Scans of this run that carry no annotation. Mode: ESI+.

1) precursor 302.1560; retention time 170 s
ms2 <- data.frame(mzs = c(105.0710, 115.0749, 172.0369, 179.0457, 207.0661, 218.0748, 227.0880, 244.0935, 245.0843, 300.1435),
  intensities = c(0.36, 0.36, 0.36, 0.38, 0.43, 0.34, 0.47, 0.35, 0.41, 1.00))

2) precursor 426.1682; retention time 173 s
ms2 <- data.frame(mzs = c(194.0790, 222.0715, 252.1193, 324.1427, 336.1443, 380.1683, 381.1641, 408.1631, 409.1680, 424.1523),
  intensities = c(0.09, 0.26, 0.09, 0.13, 0.29, 0.69, 0.11, 1.00, 0.31, 0.13))

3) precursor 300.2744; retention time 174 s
ms2 <- data.frame(mzs = c(109.0266, 162.9746, 190.0572, 238.0413, 238.9434, 264.2385, 274.0600, 275.2805, 292.2741, 300.2764),
  intensities = c(0.07, 0.13, 0.08, 0.10, 0.07, 0.16, 0.10, 0.08, 0.07, 1.00))

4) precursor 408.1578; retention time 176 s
ms2 <- data.frame(mzs = c(149.0643, 155.0872, 159.0081, 177.1118, 222.0736, 236.1886, 236.2803, 336.1436, 389.1516, 408.1630),
  intensities = c(0.05, 0.07, 0.04, 0.08, 0.15, 0.04, 0.05, 0.12, 0.04, 1.00))

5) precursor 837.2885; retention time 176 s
ms2 <- data.frame(mzs = c(244.0601, 346.1241, 358.1237, 430.1433, 431.1451, 452.1289, 597.2413, 609.2297, 753.2750, 837.2991),
  intensities = c(0.48, 0.23, 0.67, 0.72, 0.36, 0.25, 0.24, 0.22, 0.19, 1.00))

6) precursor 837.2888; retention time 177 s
ms2 <- data.frame(mzs = c(244.0586, 346.1238, 358.1242, 426.1760, 430.1451, 431.1520, 452.1263, 669.2655, 753.2742, 837.2977),
  intensities = c(0.31, 0.22, 0.79, 0.19, 0.62, 0.22, 0.28, 0.17, 0.19, 1.00))

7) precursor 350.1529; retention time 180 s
ms2 <- data.frame(mzs = c(116.0011, 170.0040, 171.1295, 256.8782, 283.0920, 300.0835, 309.6714, 313.8534, 348.1330, 348.1835),
  intensities = c(1.00, 0.82, 0.91, 0.79, 0.82, 0.82, 0.88, 0.82, 0.94, 0.84))

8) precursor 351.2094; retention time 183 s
ms2 <- data.frame(mzs = c(191.1067, 229.0700, 231.1411, 246.1530, 262.1428, 280.1173, 281.0829, 321.9012, 349.2053, 351.2140),
  intensities = c(0.09, 0.06, 0.10, 0.07, 0.07, 0.08, 0.07, 0.07, 0.21, 1.00))

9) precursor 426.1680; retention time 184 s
ms2 <- data.frame(mzs = c(194.0769, 195.1128, 222.0726, 308.1459, 324.1408, 336.1408, 380.1675, 408.1638, 409.1705, 424.1565),
  intensities = c(0.24, 0.21, 0.19, 0.20, 0.18, 0.28, 0.79, 1.00, 0.21, 0.53))

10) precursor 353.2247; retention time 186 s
ms2 <- data.frame(mzs = c(124.0750, 143.0894, 205.0662, 277.0660, 290.9182, 311.0497, 313.0960, 339.1384, 351.2130, 353.2292),
  intensities = c(0.20, 0.10, 0.10, 0.18, 0.12, 0.11, 0.11, 0.12, 0.30, 1.00))

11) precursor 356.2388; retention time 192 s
ms2 <- data.frame(mzs = c(114.0527, 116.0700, 123.1144, 154.0856, 167.1425, 255.0831, 320.2181, 338.2327, 339.2370, 341.2447),
  intensities = c(0.09, 0.08, 0.11, 0.08, 0.11, 0.10, 0.36, 1.00, 0.17, 0.08))

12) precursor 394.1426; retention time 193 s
ms2 <- data.frame(mzs = c(136.0451, 144.0398, 160.0739, 322.1273, 326.1263, 336.8802, 380.8177, 392.2043, 392.2435, 394.1484),
  intensities = c(0.11, 0.11, 0.10, 0.10, 0.11, 0.10, 0.11, 0.11, 0.13, 1.00))

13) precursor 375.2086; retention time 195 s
ms2 <- data.frame(mzs = c(194.0847, 209.1071, 219.1368, 254.1293, 259.1799, 274.1388, 318.0986, 320.2275, 339.2588, 375.2077),
  intensities = c(0.72, 0.82, 0.72, 0.78, 1.00, 0.76, 0.75, 0.84, 0.93, 0.78))

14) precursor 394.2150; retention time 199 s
ms2 <- data.frame(mzs = c(89.1144, 186.0206, 194.0816, 225.0589, 253.1532, 278.1015, 300.1801, 376.2114, 391.2589, 392.2434),
  intensities = c(0.09, 0.07, 0.17, 0.09, 0.07, 1.00, 0.09, 0.08, 0.08, 0.14))

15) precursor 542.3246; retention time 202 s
ms2 <- data.frame(mzs = c(154.0904, 195.1736, 240.0769, 428.6628, 500.9811, 507.9907, 508.0400, 523.3178, 540.3211, 542.3319),
  intensities = c(0.06, 0.06, 0.05, 0.07, 0.06, 0.06, 0.07, 0.06, 0.06, 1.00))

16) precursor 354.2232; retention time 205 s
ms2 <- data.frame(mzs = c(97.0668, 139.0771, 167.1431, 195.1798, 205.1641, 292.2295, 320.2317, 338.2322, 339.2286, 354.2199),
  intensities = c(0.08, 0.08, 0.20, 0.10, 0.08, 0.16, 0.23, 1.00, 0.19, 0.11))

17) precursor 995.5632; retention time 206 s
ms2 <- data.frame(mzs = c(148.0745, 508.2731, 753.4400, 903.5895, 927.5537, 928.5501, 929.5477, 991.5457, 992.5555, 993.5729),
  intensities = c(0.38, 0.35, 0.36, 0.40, 0.84, 0.64, 0.43, 1.00, 0.97, 0.53))

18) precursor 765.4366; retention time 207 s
ms2 <- data.frame(mzs = c(193.0772, 194.0799, 222.1020, 278.1004, 279.1024, 376.2137, 394.2192, 395.2181, 501.1790, 505.1414),
  intensities = c(0.08, 0.07, 0.08, 0.94, 0.17, 0.11, 1.00, 0.48, 0.11, 0.08))

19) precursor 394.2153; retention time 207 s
ms2 <- data.frame(mzs = c(193.0701, 278.1012, 279.1038, 376.2100, 394.2200),
  intensities = c(0.03, 1.00, 0.15, 0.07, 0.82))

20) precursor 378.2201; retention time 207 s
ms2 <- data.frame(mzs = c(122.0632, 138.0516, 216.9499, 249.1877, 279.1105, 279.1655, 360.2162, 361.2157, 362.2148, 376.2083),
  intensities = c(0.09, 0.14, 0.09, 0.09, 0.09, 0.09, 0.11, 0.11, 0.09, 1.00))

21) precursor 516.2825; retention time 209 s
ms2 <- data.frame(mzs = c(326.9740, 375.2146, 447.7340, 448.7465, 450.7324, 451.2482, 497.1927, 513.2795, 513.7819, 514.2852),
  intensities = c(0.07, 0.07, 0.09, 0.09, 0.10, 0.08, 0.10, 1.00, 0.65, 0.39))

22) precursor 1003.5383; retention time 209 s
ms2 <- data.frame(mzs = c(209.1274, 233.1244, 284.1009, 356.2118, 446.2245, 728.4169, 838.4924, 884.5342, 926.5464, 1003.5473),
  intensities = c(0.27, 0.28, 0.27, 0.30, 0.26, 0.29, 0.32, 0.27, 0.27, 1.00))

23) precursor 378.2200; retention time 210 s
ms2 <- data.frame(mzs = c(232.0957, 279.1584, 280.1631, 321.2057, 360.2088, 376.2093),
  intensities = c(0.04, 0.04, 0.04, 0.03, 0.05, 1.00))

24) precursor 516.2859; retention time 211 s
ms2 <- data.frame(mzs = c(326.1677, 335.1951, 439.2480, 441.7419, 447.7349, 463.1537, 513.2836, 513.7843, 514.2894, 516.2933),
  intensities = c(0.13, 0.13, 0.12, 0.16, 0.15, 0.12, 0.92, 1.00, 0.59, 0.72))

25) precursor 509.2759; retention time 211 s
ms2 <- data.frame(mzs = c(100.1110, 210.1160, 222.1201, 299.1999, 313.6633, 392.2263, 405.1958, 506.2750, 506.7779, 507.2835),
  intensities = c(0.32, 0.30, 0.27, 0.38, 0.29, 0.29, 0.28, 0.46, 1.00, 0.83))

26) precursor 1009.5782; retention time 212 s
ms2 <- data.frame(mzs = c(88.1046, 143.1202, 299.1994, 334.2116, 742.6401, 772.5831, 854.5037, 871.3243, 947.5170, 991.5743),
  intensities = c(1.00, 0.79, 0.93, 0.75, 0.78, 0.90, 0.79, 0.81, 0.88, 0.79))

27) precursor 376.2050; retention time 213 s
ms2 <- data.frame(mzs = c(121.0518, 133.0990, 138.0512, 181.0475, 194.0759, 219.1811, 279.1619, 313.0498, 361.2215, 376.2097),
  intensities = c(0.04, 0.02, 0.06, 0.05, 0.04, 0.02, 0.05, 0.03, 0.02, 1.00))

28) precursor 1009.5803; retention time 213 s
ms2 <- data.frame(mzs = c(300.2027, 351.1921, 522.3284, 541.3023, 767.4550, 845.6191, 883.4687, 948.5237, 992.5792, 1009.5937),
  intensities = c(0.03, 0.02, 0.02, 0.02, 0.02, 0.02, 0.02, 0.02, 0.03, 1.00))

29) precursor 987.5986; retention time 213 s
ms2 <- data.frame(mzs = c(244.1350, 299.1968, 300.2013, 356.2181, 469.3026, 470.3053, 630.3875, 689.4252, 690.4292, 856.5145),
  intensities = c(0.24, 0.66, 0.15, 0.30, 1.00, 0.25, 0.54, 0.24, 0.17, 0.20))

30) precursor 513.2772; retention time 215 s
ms2 <- data.frame(mzs = c(167.1278, 244.1318, 255.1053, 356.1885, 392.2231, 398.7148, 447.7348, 450.7449, 485.2433, 513.2831),
  intensities = c(0.04, 0.04, 0.04, 0.04, 0.04, 0.04, 0.05, 0.04, 0.04, 1.00))

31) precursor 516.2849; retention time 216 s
ms2 <- data.frame(mzs = c(387.1632, 433.7463, 440.7463, 447.7349, 450.7443, 506.2867, 513.2836, 513.7835, 514.2861, 514.7811),
  intensities = c(0.07, 0.05, 0.05, 0.09, 0.14, 0.06, 1.00, 0.84, 0.38, 0.14))

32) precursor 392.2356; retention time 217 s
ms2 <- data.frame(mzs = c(134.0929, 149.0254, 191.0847, 241.0894, 259.0904, 278.1012, 355.1780, 389.6974, 390.2579, 392.2404),
  intensities = c(0.09, 0.16, 0.10, 0.10, 0.09, 0.32, 0.13, 0.11, 0.13, 1.00))

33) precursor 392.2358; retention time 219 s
ms2 <- data.frame(mzs = c(136.0359, 277.1197, 278.1028, 279.1028, 281.1699, 309.0974, 315.1122, 373.1358, 390.2593, 392.2413),
  intensities = c(0.04, 0.04, 0.12, 0.04, 0.04, 0.05, 0.05, 0.06, 0.15, 1.00))

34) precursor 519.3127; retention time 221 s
ms2 <- data.frame(mzs = c(308.1635, 440.0986, 450.7474, 455.2178, 455.7267, 456.2257, 507.4924, 516.2953, 516.7909, 517.2958),
  intensities = c(0.14, 0.12, 0.27, 0.16, 0.38, 0.16, 0.12, 0.98, 1.00, 0.58))

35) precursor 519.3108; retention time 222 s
ms2 <- data.frame(mzs = c(263.1259, 299.2011, 454.7224, 455.7231, 456.2216, 456.7191, 516.2938, 516.7915, 517.2879, 517.7913),
  intensities = c(0.11, 0.13, 0.14, 0.12, 0.17, 0.14, 0.96, 1.00, 0.31, 0.27))

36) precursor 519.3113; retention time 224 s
ms2 <- data.frame(mzs = c(299.1971, 398.7588, 440.7479, 451.2404, 455.7191, 456.2261, 516.2908, 516.7929, 517.2886, 517.7924),
  intensities = c(0.17, 0.12, 0.16, 0.18, 0.22, 0.12, 0.81, 1.00, 0.54, 0.32))

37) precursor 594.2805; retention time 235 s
ms2 <- data.frame(mzs = c(281.0970, 322.1252, 324.1393, 334.1223, 448.1954, 449.1983, 520.2127, 521.2189, 546.2389, 594.2876),
  intensities = c(0.17, 0.21, 0.08, 0.06, 0.17, 0.10, 0.51, 0.14, 0.06, 1.00))

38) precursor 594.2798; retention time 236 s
ms2 <- data.frame(mzs = c(281.0995, 322.1257, 334.1185, 380.1609, 434.1689, 448.1910, 520.2186, 521.2131, 527.2983, 594.2886),
  intensities = c(0.27, 0.21, 0.10, 0.10, 0.11, 0.18, 0.36, 0.13, 0.13, 1.00))

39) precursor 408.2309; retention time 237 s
ms2 <- data.frame(mzs = c(205.1228, 292.1158, 293.1170, 294.1231, 370.8781, 390.2238, 406.1691, 406.2187, 406.2563, 408.2361),
  intensities = c(0.04, 1.00, 0.21, 0.05, 0.05, 0.10, 0.05, 0.09, 0.05, 0.90))

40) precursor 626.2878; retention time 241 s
ms2 <- data.frame(mzs = c(281.1054, 308.1459, 324.1420, 377.2120, 380.1659, 437.1904, 490.2780, 492.2942, 562.2968, 563.3049),
  intensities = c(0.20, 0.32, 0.15, 0.13, 0.17, 0.20, 0.38, 0.14, 1.00, 0.36))

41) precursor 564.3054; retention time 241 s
ms2 <- data.frame(mzs = c(194.0775, 227.0910, 308.1481, 324.1445, 360.2135, 380.1650, 381.1750, 437.1988, 474.2817, 546.2972),
  intensities = c(0.36, 0.35, 1.00, 0.37, 0.78, 0.32, 0.28, 0.34, 0.47, 0.30))

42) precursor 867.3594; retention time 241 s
ms2 <- data.frame(mzs = c(437.1898, 453.1680, 454.1717, 455.1697, 456.1691),
  intensities = c(0.05, 1.00, 0.25, 0.14, 0.05))

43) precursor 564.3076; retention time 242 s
ms2 <- data.frame(mzs = c(308.1463, 342.2043, 360.2128, 378.2249, 380.1648, 474.2777, 492.2922, 546.3044, 562.2948, 564.3137),
  intensities = c(0.14, 0.07, 0.09, 0.11, 0.21, 0.15, 0.12, 0.09, 0.07, 1.00))

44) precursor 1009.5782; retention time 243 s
ms2 <- data.frame(mzs = c(337.2160, 437.1887, 437.2178, 811.2595, 840.0306, 848.6479, 895.1009, 950.4523, 1007.5676, 1009.5886),
  intensities = c(0.08, 0.09, 0.11, 0.09, 0.09, 0.10, 0.09, 0.10, 0.18, 1.00))

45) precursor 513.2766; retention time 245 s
ms2 <- data.frame(mzs = c(259.0580, 278.2036, 373.6890, 392.7164, 426.7429, 437.1941, 493.7143, 496.2976, 510.9414, 513.2840),
  intensities = c(0.11, 0.10, 0.10, 0.11, 0.10, 0.14, 0.11, 0.13, 0.11, 1.00))

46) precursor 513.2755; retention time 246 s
ms2 <- data.frame(mzs = c(431.1881, 435.0444, 437.1902, 441.2268, 446.1865, 447.2003, 447.7245, 450.7408, 496.2983, 513.2816),
  intensities = c(0.11, 0.11, 0.22, 0.12, 0.10, 0.11, 0.16, 0.17, 0.39, 1.00))

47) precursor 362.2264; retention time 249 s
ms2 <- data.frame(mzs = c(344.2203, 345.2216, 346.2278, 362.2315),
  intensities = c(0.69, 0.11, 0.02, 1.00))

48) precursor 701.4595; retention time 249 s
ms2 <- data.frame(mzs = c(158.9629, 187.0372, 249.1756, 344.2204, 345.2253, 362.2313, 363.2315, 364.2313, 437.1984, 509.7999),
  intensities = c(0.04, 0.04, 0.04, 0.64, 0.18, 1.00, 0.20, 0.05, 0.10, 0.04))

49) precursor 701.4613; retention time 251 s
ms2 <- data.frame(mzs = c(344.2200, 345.2223, 362.2303, 363.2329, 364.2389),
  intensities = c(0.44, 0.12, 1.00, 0.16, 0.03))

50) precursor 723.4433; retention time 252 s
ms2 <- data.frame(mzs = c(160.0354, 216.0599, 344.2257, 362.2291, 384.2100, 385.2120, 489.2927, 685.4373, 703.4389, 723.4461),
  intensities = c(0.24, 0.13, 0.10, 0.12, 1.00, 0.27, 0.14, 0.13, 0.12, 0.33))

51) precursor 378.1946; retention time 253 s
ms2 <- data.frame(mzs = c(138.0214, 322.2385, 341.2098, 341.7125, 341.8480, 342.2122, 350.2165, 350.7200, 360.1882, 361.7230),
  intensities = c(0.30, 0.55, 1.00, 0.51, 0.20, 0.27, 0.51, 0.31, 0.67, 0.25))

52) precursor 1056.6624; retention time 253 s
ms2 <- data.frame(mzs = c(381.1351, 384.2128, 493.2581, 531.2740, 549.2778, 681.4147, 699.4305, 717.4371, 718.4388, 723.4501),
  intensities = c(0.23, 0.86, 0.52, 0.51, 0.42, 0.31, 0.29, 1.00, 0.33, 0.42))

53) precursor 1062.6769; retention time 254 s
ms2 <- data.frame(mzs = c(331.1183, 362.2269, 384.2140, 385.2157, 386.2125, 533.2790, 550.2778, 723.4500, 724.4568, 725.4744),
  intensities = c(0.05, 0.11, 1.00, 0.16, 0.05, 0.06, 0.05, 0.40, 0.20, 0.11))

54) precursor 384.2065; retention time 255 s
ms2 <- data.frame(mzs = c(109.1035, 160.0352, 160.0696, 240.1264, 322.2370, 323.2402, 342.7212, 349.1994, 352.2484, 384.2114),
  intensities = c(0.07, 0.48, 0.08, 0.15, 0.09, 0.09, 0.08, 0.14, 0.11, 1.00))

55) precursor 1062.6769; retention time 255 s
ms2 <- data.frame(mzs = c(216.0609, 344.2224, 362.2307, 384.2123, 385.2158, 386.2188, 723.4538, 724.4554, 725.4589, 745.4374),
  intensities = c(0.04, 0.04, 0.07, 1.00, 0.24, 0.07, 0.56, 0.25, 0.06, 0.08))

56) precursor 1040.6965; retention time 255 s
ms2 <- data.frame(mzs = c(344.2193, 345.2253, 362.2309, 363.2331, 364.2338, 701.4709, 702.4755, 703.4659),
  intensities = c(0.36, 0.08, 1.00, 0.22, 0.03, 0.39, 0.17, 0.05))

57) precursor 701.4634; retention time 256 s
ms2 <- data.frame(mzs = c(322.2388, 344.2211, 345.2234, 362.2328, 363.2353, 364.2373, 701.4706),
  intensities = c(0.05, 0.38, 0.08, 1.00, 0.37, 0.05, 0.05))

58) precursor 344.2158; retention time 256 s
ms2 <- data.frame(mzs = c(114.0578, 116.0736, 180.1850, 190.1787, 268.2127, 322.2407, 323.2423, 324.2433, 325.2452, 344.2191),
  intensities = c(0.08, 0.07, 0.09, 0.05, 0.06, 0.17, 0.50, 1.00, 0.11, 0.16))

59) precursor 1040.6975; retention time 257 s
ms2 <- data.frame(mzs = c(344.2206, 345.2228, 362.2314, 363.2339, 364.2363, 701.4709, 702.4754, 703.4699),
  intensities = c(0.26, 0.05, 1.00, 0.22, 0.04, 0.36, 0.16, 0.04))

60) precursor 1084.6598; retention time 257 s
ms2 <- data.frame(mzs = c(362.2315, 363.2350, 384.2133, 521.2581, 740.4302, 741.4154, 745.4310, 746.4414, 747.4408, 748.4482),
  intensities = c(0.24, 0.14, 0.18, 0.12, 0.12, 0.10, 1.00, 0.29, 0.25, 0.08))

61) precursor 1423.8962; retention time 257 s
ms2 <- data.frame(mzs = c(362.2301, 739.4149, 740.4125, 745.4338, 746.4348, 747.4404, 1080.6885, 1084.6721, 1085.6755, 1086.6774),
  intensities = c(0.06, 0.08, 0.07, 1.00, 0.45, 0.13, 0.04, 0.12, 0.09, 0.04))

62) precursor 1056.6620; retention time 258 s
ms2 <- data.frame(mzs = c(384.2124, 475.2435, 531.2738, 549.2843, 681.4142, 699.4218, 717.4365, 718.4395, 723.4489, 1056.6768),
  intensities = c(1.00, 0.18, 0.58, 0.62, 0.21, 0.25, 0.92, 0.35, 0.55, 0.25))

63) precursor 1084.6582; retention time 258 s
ms2 <- data.frame(mzs = c(362.2271, 363.2344, 639.3697, 701.4600, 702.4766, 739.4285, 745.4313, 746.4392, 747.4437, 1084.6709),
  intensities = c(0.18, 0.13, 0.12, 0.15, 0.16, 0.12, 1.00, 0.49, 0.19, 0.12))

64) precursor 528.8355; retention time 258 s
ms2 <- data.frame(mzs = c(114.0554, 210.0444, 228.0558, 322.2386, 323.2422, 324.2386, 340.2465, 360.1821, 378.1933, 510.3013),
  intensities = c(0.09, 0.08, 0.07, 1.00, 0.17, 0.07, 0.08, 0.12, 0.06, 0.14))

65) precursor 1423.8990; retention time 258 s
ms2 <- data.frame(mzs = c(739.4104, 740.4084, 744.4406, 745.4365, 746.4363, 747.4344, 748.4202, 1084.6741, 1085.6677, 1086.7051),
  intensities = c(0.30, 0.28, 0.11, 1.00, 0.83, 0.26, 0.12, 0.38, 0.19, 0.12))

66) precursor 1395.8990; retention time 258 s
ms2 <- data.frame(mzs = c(384.2076, 549.2800, 550.2842, 699.4169, 717.4363, 718.4399, 719.4460, 1056.6693, 1057.6779, 1058.6804),
  intensities = c(0.36, 0.43, 0.19, 0.24, 1.00, 0.49, 0.19, 0.27, 0.38, 0.15))

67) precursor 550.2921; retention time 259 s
ms2 <- data.frame(mzs = c(310.1246, 322.2364, 344.2213, 362.2282, 364.2061, 385.2044, 408.1653, 478.2765, 548.2961, 550.2974),
  intensities = c(0.11, 0.10, 0.10, 0.11, 0.09, 0.10, 0.13, 0.18, 0.15, 1.00))

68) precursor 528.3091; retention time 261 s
ms2 <- data.frame(mzs = c(278.2104, 286.1284, 288.1443, 302.1596, 307.8694, 322.2390, 492.2952, 510.3047, 511.3077, 514.1490),
  intensities = c(0.11, 0.13, 0.13, 0.14, 0.09, 0.10, 0.16, 1.00, 0.39, 0.09))

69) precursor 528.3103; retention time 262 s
ms2 <- data.frame(mzs = c(191.1414, 278.2075, 288.1428, 292.2301, 320.2239, 322.2362, 492.2963, 510.3064, 511.3090, 512.3135),
  intensities = c(0.04, 0.05, 0.04, 0.08, 0.04, 0.04, 0.12, 1.00, 0.47, 0.15))

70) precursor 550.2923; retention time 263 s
ms2 <- data.frame(mzs = c(180.0629, 294.1320, 328.1918, 346.2076, 364.2115, 367.1628, 378.2235, 478.2795, 479.2800, 550.2996),
  intensities = c(0.04, 0.10, 0.04, 0.05, 0.08, 0.04, 0.07, 0.13, 0.10, 1.00))

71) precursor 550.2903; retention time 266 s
ms2 <- data.frame(mzs = c(364.2095, 365.2112, 366.1533, 380.1372, 406.8466, 408.1671, 478.2774, 480.2853, 548.2850, 550.2968),
  intensities = c(0.07, 0.08, 0.12, 0.06, 0.05, 0.05, 0.13, 0.06, 0.06, 1.00))

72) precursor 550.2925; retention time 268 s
ms2 <- data.frame(mzs = c(207.1392, 294.1342, 364.2104, 404.0535, 436.1777, 457.7114, 478.2793, 479.2777, 548.2954, 550.2980),
  intensities = c(0.05, 0.06, 0.05, 0.05, 0.04, 0.05, 0.14, 0.08, 0.05, 1.00))

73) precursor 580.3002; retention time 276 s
ms2 <- data.frame(mzs = c(281.0995, 378.1509, 380.1720, 406.1834, 478.2004, 479.2071, 545.2909, 562.3150, 578.2939, 580.3047),
  intensities = c(0.19, 0.08, 0.09, 0.09, 0.15, 0.11, 0.11, 0.09, 0.09, 1.00))

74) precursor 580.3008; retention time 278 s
ms2 <- data.frame(mzs = c(380.1586, 406.1833, 411.1664, 478.2041, 479.2002, 480.2093, 562.2998, 563.3016, 578.2874, 580.3063),
  intensities = c(0.13, 0.16, 0.09, 0.22, 0.15, 0.10, 0.11, 0.10, 0.21, 1.00))

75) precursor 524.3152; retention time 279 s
ms2 <- data.frame(mzs = c(173.0853, 278.2159, 286.1275, 302.1591, 306.2058, 320.2466, 397.9247, 476.0448, 510.3035, 524.3192),
  intensities = c(0.10, 0.13, 0.15, 0.11, 0.22, 0.10, 0.10, 0.12, 1.00, 0.20))

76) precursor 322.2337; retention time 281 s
ms2 <- data.frame(mzs = c(116.0690, 155.1394, 218.8896, 251.9355, 252.9137, 263.1332, 276.9474, 279.1577, 300.1410, 320.1247),
  intensities = c(1.00, 0.63, 0.62, 0.61, 0.62, 0.66, 0.62, 0.75, 0.62, 0.61))

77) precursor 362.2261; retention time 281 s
ms2 <- data.frame(mzs = c(140.9948, 251.0802, 279.1810, 287.8843, 296.0290, 314.8592, 340.9477, 344.2205, 345.2206, 346.2233),
  intensities = c(0.05, 0.07, 0.06, 0.07, 0.06, 0.06, 0.06, 1.00, 0.08, 0.06))

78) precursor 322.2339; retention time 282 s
ms2 <- data.frame(mzs = c(114.0564, 142.0553, 179.1759, 194.9141, 202.9536, 272.8912, 275.1249, 281.9510, 310.1371, 322.2365),
  intensities = c(0.10, 0.10, 0.13, 0.12, 0.09, 0.08, 0.14, 0.09, 0.09, 1.00))

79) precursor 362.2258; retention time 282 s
ms2 <- data.frame(mzs = c(158.0457, 263.1296, 269.1624, 322.8981, 323.1270, 344.2193, 345.2213, 359.2301, 360.1704, 362.2309),
  intensities = c(0.05, 0.05, 0.05, 0.05, 0.06, 0.61, 0.11, 0.05, 0.05, 1.00))

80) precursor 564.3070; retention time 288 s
ms2 <- data.frame(mzs = c(194.0789, 308.1455, 324.1409, 366.1521, 378.1527, 378.2260, 450.1744, 451.1763, 492.2891, 564.3149),
  intensities = c(0.07, 0.15, 0.04, 0.06, 0.08, 0.07, 0.15, 0.09, 0.12, 1.00))

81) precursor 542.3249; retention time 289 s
ms2 <- data.frame(mzs = c(154.0852, 292.2278, 300.1469, 302.1605, 320.2196, 506.3090, 510.3082, 524.3218, 525.3243, 526.3031),
  intensities = c(0.07, 0.06, 0.07, 0.09, 0.06, 0.15, 0.09, 1.00, 0.40, 0.11))

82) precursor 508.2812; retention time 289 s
ms2 <- data.frame(mzs = c(153.0513, 181.0464, 265.1792, 266.1405, 266.1853, 278.0992, 308.1481, 392.1689, 506.3034, 508.2882),
  intensities = c(0.09, 0.11, 0.46, 0.11, 0.16, 0.23, 0.11, 1.00, 0.10, 0.88))

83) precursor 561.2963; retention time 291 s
ms2 <- data.frame(mzs = c(308.1480, 324.1429, 360.2173, 378.2256, 380.1688, 450.1729, 492.2923, 493.2979, 524.3260, 525.3248),
  intensities = c(0.36, 0.30, 0.18, 0.37, 0.72, 0.24, 1.00, 0.28, 0.16, 0.18))

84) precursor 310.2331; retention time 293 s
ms2 <- data.frame(mzs = c(147.0011, 170.0844, 182.0811, 238.0354, 244.0534, 276.9274, 282.1449, 291.1467, 291.2711, 301.1498),
  intensities = c(0.25, 0.26, 0.27, 0.28, 0.27, 0.28, 0.27, 1.00, 0.29, 0.26))

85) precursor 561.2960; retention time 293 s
ms2 <- data.frame(mzs = c(308.1470, 324.1394, 378.2276, 380.1718, 474.2894, 492.2943, 493.2973, 506.3019, 524.3240, 546.3077),
  intensities = c(0.25, 0.23, 0.49, 0.37, 0.11, 1.00, 0.15, 0.09, 0.20, 0.09))

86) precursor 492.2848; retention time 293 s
ms2 <- data.frame(mzs = c(227.1225, 239.1098, 263.1516, 360.2124, 389.1913, 411.2561, 423.1292, 437.8560, 472.5042, 482.9839),
  intensities = c(0.57, 0.61, 0.63, 0.85, 0.55, 0.58, 1.00, 0.60, 0.56, 0.63))

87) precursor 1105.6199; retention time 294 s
ms2 <- data.frame(mzs = c(376.2066, 380.1740, 450.1817, 564.3152, 565.3181, 566.2973, 656.0621, 715.7373, 742.4297, 889.3665),
  intensities = c(0.09, 0.10, 0.13, 1.00, 0.72, 0.40, 0.11, 0.10, 0.10, 0.12))

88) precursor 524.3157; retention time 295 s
ms2 <- data.frame(mzs = c(114.0524, 289.1590, 292.2236, 398.1781, 414.0781, 492.3278, 506.3106, 507.4978, 510.3066, 524.3217),
  intensities = c(0.16, 0.11, 0.22, 0.21, 0.15, 0.12, 0.39, 0.11, 0.96, 1.00))

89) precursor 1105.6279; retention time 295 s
ms2 <- data.frame(mzs = c(424.1299, 443.1695, 450.1695, 542.3302, 564.3134, 565.3179, 566.2937, 567.3042, 874.4007, 1105.6406),
  intensities = c(0.04, 0.06, 0.11, 0.04, 1.00, 0.26, 0.11, 0.10, 0.04, 0.06))

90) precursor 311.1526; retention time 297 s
ms2 <- data.frame(mzs = c(190.0384, 207.1056, 222.0696, 228.0520, 238.0390, 256.0509, 282.1420, 291.1463, 292.1551, 300.1533),
  intensities = c(0.10, 0.18, 0.11, 0.20, 0.16, 0.15, 0.11, 1.00, 0.10, 0.23))

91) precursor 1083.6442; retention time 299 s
ms2 <- data.frame(mzs = c(274.2222, 292.2250, 300.1432, 330.1232, 506.3050, 524.3221, 525.3218, 542.3323, 543.3356, 586.3005),
  intensities = c(0.12, 0.15, 0.16, 0.13, 0.32, 0.96, 0.26, 1.00, 0.16, 0.21))

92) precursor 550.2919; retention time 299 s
ms2 <- data.frame(mzs = c(175.1167, 360.2228, 365.2132, 366.1493, 396.7493, 478.2679, 479.2858, 506.3070, 524.3186, 550.2993),
  intensities = c(0.11, 0.12, 0.11, 0.11, 0.11, 0.11, 0.10, 0.16, 0.17, 1.00))

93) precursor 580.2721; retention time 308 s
ms2 <- data.frame(mzs = c(210.0443, 228.0575, 246.0668, 394.1938, 414.1331, 452.6505, 522.3011, 526.2654, 578.2700, 578.3242),
  intensities = c(1.00, 0.62, 0.71, 0.52, 0.39, 0.40, 0.42, 0.45, 0.38, 0.57))

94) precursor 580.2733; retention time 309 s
ms2 <- data.frame(mzs = c(184.0627, 210.0441, 211.0459, 228.0555, 246.0664, 394.1928, 432.1477, 466.1479, 526.2700, 578.2709),
  intensities = c(0.25, 0.65, 0.23, 1.00, 0.34, 0.39, 0.23, 0.22, 0.49, 0.61))

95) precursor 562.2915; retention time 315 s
ms2 <- data.frame(mzs = c(194.0791, 281.0997, 308.1472, 376.2100, 378.1535, 378.2257, 380.1692, 450.1748, 490.2784, 562.2998),
  intensities = c(0.04, 0.05, 0.08, 0.05, 0.04, 0.05, 0.05, 0.08, 0.08, 1.00))

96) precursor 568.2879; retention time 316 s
ms2 <- data.frame(mzs = c(294.1255, 366.1512, 378.1530, 379.1546, 380.1588, 394.1480, 450.1716, 451.1779, 565.3179, 566.2953),
  intensities = c(0.11, 0.17, 0.54, 0.14, 0.09, 0.14, 0.67, 0.31, 0.42, 1.00))

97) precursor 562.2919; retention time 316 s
ms2 <- data.frame(mzs = c(194.0799, 281.1006, 308.1465, 376.2105, 378.2249, 450.1736, 490.2753, 491.2810, 492.2924, 562.2997),
  intensities = c(0.04, 0.07, 0.07, 0.09, 0.07, 0.08, 0.10, 0.04, 0.07, 1.00))

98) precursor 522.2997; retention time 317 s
ms2 <- data.frame(mzs = c(193.1591, 194.1631, 290.2120, 291.2134, 302.1590, 318.2079, 336.2122, 432.2724, 522.3071),
  intensities = c(1.00, 0.22, 0.40, 0.10, 0.06, 0.20, 0.04, 0.07, 0.57))

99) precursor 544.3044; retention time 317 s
ms2 <- data.frame(mzs = c(302.1628, 399.1840, 410.1758, 506.3110, 510.3068, 524.3223, 525.3273, 526.3000, 527.3052, 544.3096),
  intensities = c(0.16, 0.09, 0.09, 0.10, 0.13, 1.00, 0.29, 0.20, 0.10, 0.16))

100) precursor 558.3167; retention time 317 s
ms2 <- data.frame(mzs = c(193.1584, 194.0820, 281.1006, 308.1460, 322.1257, 358.1902, 376.2080, 380.1674, 490.2782, 558.3234),
  intensities = c(0.43, 0.32, 0.41, 0.63, 0.65, 0.42, 1.00, 0.38, 0.70, 0.46))

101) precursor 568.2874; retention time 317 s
ms2 <- data.frame(mzs = c(294.1355, 324.1392, 378.1550, 379.1558, 394.1493, 450.1735, 451.1742, 494.2986, 565.3170, 566.2932),
  intensities = c(0.15, 0.14, 0.39, 0.15, 0.25, 0.68, 0.16, 0.15, 0.66, 1.00))

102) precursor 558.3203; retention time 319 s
ms2 <- data.frame(mzs = c(193.1601, 300.1467, 302.1596, 506.3112, 507.3114, 524.3239, 525.3226, 540.3171, 541.3229, 558.3278),
  intensities = c(0.15, 0.23, 0.38, 0.15, 0.18, 1.00, 0.42, 0.76, 0.32, 0.40))

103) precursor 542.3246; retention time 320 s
ms2 <- data.frame(mzs = c(167.1445, 198.0724, 292.2260, 302.1635, 399.1943, 506.3121, 510.3058, 524.3228, 525.3269, 526.3176),
  intensities = c(0.13, 0.08, 0.10, 0.34, 0.09, 0.32, 0.12, 1.00, 0.33, 0.10))

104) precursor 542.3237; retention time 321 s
ms2 <- data.frame(mzs = c(302.1606, 320.2198, 398.1808, 506.3094, 510.2991, 522.3066, 524.3219, 525.3260, 526.3014, 542.3310),
  intensities = c(0.27, 0.09, 0.09, 0.19, 0.12, 0.13, 1.00, 0.42, 0.09, 0.17))

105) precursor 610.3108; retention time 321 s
ms2 <- data.frame(mzs = c(223.0311, 263.1585, 300.0761, 392.1723, 464.1888, 465.1935, 562.2914, 564.3122, 565.3027, 608.3369),
  intensities = c(0.10, 0.10, 0.10, 0.20, 1.00, 0.35, 0.16, 0.24, 0.13, 0.10))

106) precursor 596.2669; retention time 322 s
ms2 <- data.frame(mzs = c(199.0452, 210.0428, 228.0555, 238.0372, 294.0684, 300.0712, 312.0813, 414.1438, 480.1526, 596.2740),
  intensities = c(0.10, 0.10, 0.25, 0.21, 0.19, 0.10, 0.25, 0.14, 0.17, 1.00))

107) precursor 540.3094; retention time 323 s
ms2 <- data.frame(mzs = c(137.0589, 167.1430, 292.2223, 300.1484, 302.1613, 398.1807, 506.3105, 510.2971, 524.3204, 525.3285),
  intensities = c(0.12, 0.13, 0.12, 0.12, 0.23, 0.12, 0.30, 0.16, 1.00, 0.45))

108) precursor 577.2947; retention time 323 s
ms2 <- data.frame(mzs = c(281.1001, 322.1264, 380.1675, 392.1680, 464.1891, 465.1922, 562.2983),
  intensities = c(0.06, 0.03, 0.06, 0.10, 1.00, 0.15, 0.03))

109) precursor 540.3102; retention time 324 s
ms2 <- data.frame(mzs = c(114.0525, 135.0809, 167.1518, 205.1653, 299.1493, 506.3137, 522.3060, 524.3201, 525.3268, 540.3174),
  intensities = c(0.10, 0.07, 0.08, 0.07, 0.07, 0.14, 0.09, 1.00, 0.35, 0.09))

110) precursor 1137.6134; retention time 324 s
ms2 <- data.frame(mzs = c(380.1682, 464.1888, 465.1904, 562.2960, 580.3083, 581.3135, 582.3145),
  intensities = c(0.04, 0.45, 0.10, 0.08, 1.00, 0.35, 0.08))

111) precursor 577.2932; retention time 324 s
ms2 <- data.frame(mzs = c(281.1005, 322.1248, 380.1687, 392.1694, 464.1899, 465.1923),
  intensities = c(0.06, 0.03, 0.07, 0.11, 1.00, 0.16))

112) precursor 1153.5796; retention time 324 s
ms2 <- data.frame(mzs = c(330.1306, 480.1535, 481.1580, 486.1679, 525.2598, 578.2579, 596.2704, 597.2770, 602.2869, 1153.5951),
  intensities = c(0.35, 0.95, 0.15, 0.28, 0.19, 0.18, 1.00, 0.41, 0.41, 0.36))

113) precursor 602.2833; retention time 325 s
ms2 <- data.frame(mzs = c(160.0346, 216.0604, 300.0818, 330.1289, 402.1480, 414.1490, 486.1682, 512.2581, 584.2849, 602.2905),
  intensities = c(0.18, 0.12, 0.56, 0.31, 0.19, 0.22, 0.27, 0.17, 0.11, 1.00))

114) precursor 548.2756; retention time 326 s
ms2 <- data.frame(mzs = c(194.0788, 294.1291, 295.1342, 336.1362, 376.2050, 377.2109, 394.1527, 477.2659, 527.3057, 548.2798),
  intensities = c(0.19, 0.20, 0.20, 0.13, 0.23, 0.28, 0.15, 0.17, 0.15, 1.00))

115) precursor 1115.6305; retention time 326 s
ms2 <- data.frame(mzs = c(300.1431, 302.1607, 464.1855, 524.3185, 540.3141, 558.3253, 559.3327, 562.2983, 564.3148, 580.3107),
  intensities = c(0.14, 0.17, 0.11, 0.34, 0.18, 1.00, 0.30, 0.18, 0.18, 0.14))

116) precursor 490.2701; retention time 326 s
ms2 <- data.frame(mzs = c(154.0773, 192.0596, 194.0808, 209.0752, 267.1805, 279.1680, 376.2070, 377.2088, 468.2205, 490.2774),
  intensities = c(0.08, 0.08, 0.08, 0.08, 0.08, 0.14, 0.19, 0.12, 0.08, 1.00))

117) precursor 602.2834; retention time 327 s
ms2 <- data.frame(mzs = c(160.0353, 216.0623, 300.0821, 301.0846, 330.1294, 402.1502, 414.1526, 415.1535, 486.1677, 602.2908),
  intensities = c(0.29, 0.39, 1.00, 0.16, 0.47, 0.41, 0.83, 0.15, 0.27, 0.83))

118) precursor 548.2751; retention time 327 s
ms2 <- data.frame(mzs = c(267.0895, 294.1333, 336.1436, 350.1481, 376.2099, 476.2604, 477.2677, 478.2801, 527.3292, 548.2815),
  intensities = c(0.10, 0.11, 0.14, 0.10, 0.27, 0.18, 0.12, 0.10, 0.09, 1.00))

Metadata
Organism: Cyanobacteria
Instrument: maXis
Study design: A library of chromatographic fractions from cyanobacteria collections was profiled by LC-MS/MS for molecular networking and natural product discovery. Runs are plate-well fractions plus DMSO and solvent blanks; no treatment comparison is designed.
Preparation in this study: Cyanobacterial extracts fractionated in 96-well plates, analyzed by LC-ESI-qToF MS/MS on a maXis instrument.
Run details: method: LC-ESI-qToF MS/MS, maXis
Study: Cyanobacteria
